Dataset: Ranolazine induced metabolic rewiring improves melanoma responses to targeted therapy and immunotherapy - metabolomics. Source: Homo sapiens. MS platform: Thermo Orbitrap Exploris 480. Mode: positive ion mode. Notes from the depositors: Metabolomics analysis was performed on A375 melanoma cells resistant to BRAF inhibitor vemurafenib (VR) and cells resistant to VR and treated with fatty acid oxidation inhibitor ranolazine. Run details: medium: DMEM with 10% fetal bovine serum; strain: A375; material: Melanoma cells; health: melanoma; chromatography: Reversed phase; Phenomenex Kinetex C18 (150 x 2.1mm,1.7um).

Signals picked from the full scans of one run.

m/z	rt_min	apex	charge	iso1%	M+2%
98.512	4.52	3.3e6	-	-	-
89.507	4.53	3.4e6	-	-	-
90.526	4.53	2.3e6	-	-	-
98.512	4.54	3.1e6	-	-	-
98.512	4.55	3.1e6	-	-	-
98.512	4.56	3.2e6	-	-	-
81.521	4.59	1.7e6	-	-	-
89.507	4.64	3.0e6	-	-	-
98.512	4.67	3.0e6	-	-	-
98.512	4.70	3.0e6	-	-	-
89.507	4.73	2.7e6	-	-	-
159.113	4.73	1.5e6	-	-	-
98.512	4.74	3.0e6	-	-	-
98.512	4.76	2.9e6	-	-	-
98.512	4.78	3.0e6	-	-	-
89.507	4.78	2.7e6	-	-	-
89.507	4.79	2.7e6	-	-	-
89.507	4.83	2.9e6	-	-	-
98.512	4.84	2.9e6	-	-	-
158.003	4.86	1.0e6	-	-	-
89.507	4.88	2.6e6	-	-	-
98.512	4.94	2.8e6	-	-	-
158.003	4.97	1.1e6	-	-	-
